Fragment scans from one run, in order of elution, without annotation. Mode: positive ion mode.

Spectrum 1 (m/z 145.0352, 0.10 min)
134.012 2
122.019 72
121.966 5
120.981 14
102.970 27
99.044 3
97.008 6
85.963 2
84.960 100
56.965 4

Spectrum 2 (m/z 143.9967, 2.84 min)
143.997 2
138.991 2
134.012 3
122.019 44
121.966 5
120.981 16
120.024 9
102.970 24
98.060 4
97.028 2
97.008 6
88.023 27
84.960 100
79.018 33
70.013 5
56.965 9

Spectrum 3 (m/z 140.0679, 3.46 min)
140.068 100
116.972 4
116.965 10
116.002 3
114.089 6
112.087 2
98.984 3
97.991 4
97.028 5
74.097 66
56.965 65

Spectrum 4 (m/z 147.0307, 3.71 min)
142.026 14
126.846 3
124.015 100
123.964 51
123.022 5
122.019 10
102.970 3
97.007 5
88.953 10
86.097 4
84.960 6
83.049 4
83.013 3
64.927 3

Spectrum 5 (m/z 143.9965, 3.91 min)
134.012 3
122.019 41
121.966 8
120.981 11
120.023 7
116.002 2
102.970 22
98.060 3
97.028 5
97.008 4
88.023 67
84.960 74
79.018 100
70.013 11
56.965 14

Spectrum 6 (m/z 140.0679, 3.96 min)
140.068 100
116.972 3
116.965 5
116.002 4
114.089 6
112.087 3
109.028 6
98.984 3
97.991 4
97.028 5
81.034 3
74.097 63
56.965 78

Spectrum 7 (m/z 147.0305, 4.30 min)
142.026 17
124.015 100
123.964 71
123.023 5
122.019 23
119.086 3
111.043 3
105.955 3
105.070 2
97.008 11
88.953 10
84.960 18
84.081 3
74.944 3
64.928 12

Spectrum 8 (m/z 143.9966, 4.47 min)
134.012 3
122.019 33
121.966 24
120.981 8
120.023 5
103.955 2
102.970 14
98.060 2
97.028 6
97.008 4
88.023 75
84.960 55
79.018 100
70.013 12
62.929 3
56.965 15

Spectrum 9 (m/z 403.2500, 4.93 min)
403.246 100
381.920 3
247.130 3
232.928 2
185.080 4
157.013 4
129.018 13
97.048 3
91.926 3
59.936 2

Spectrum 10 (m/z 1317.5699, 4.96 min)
205.107 5
199.096 5
191.091 5
173.081 12
159.065 6
156.074 6
155.070 100
141.054 22
127.075 6
127.039 4
125.060 8
113.060 5
111.044 7
109.028 9
99.044 20
97.028 5
95.049 9
85.028 5
81.034 11
75.044 4
59.050 4

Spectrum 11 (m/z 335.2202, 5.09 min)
335.218 100
317.209 4
233.945 3
206.181 3
179.107 4
171.080 6
161.096 24
151.111 20
143.085 10
133.101 11
123.044 4
119.086 14
117.070 5
113.921 3
113.095 3
107.049 20
105.070 5
95.086 12
91.054 5
85.101 3
79.055 3
71.086 3
71.049 5
70.036 3
67.055 6

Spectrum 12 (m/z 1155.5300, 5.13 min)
205.107 5
199.097 3
191.091 3
173.081 12
159.065 7
156.074 7
155.070 100
141.054 18
127.075 6
127.039 3
125.060 5
113.060 5
111.044 7
109.028 6
99.044 19
97.028 5
95.049 12
86.097 3
85.028 5
81.034 7
75.044 5
59.050 2

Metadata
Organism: Homo sapiens
MS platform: Q Exactive
Time: waking
Extract: 80% methanol
Material: saliva
Data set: SEED - Saliva Dataset
Keywords: saliva, human, SEED
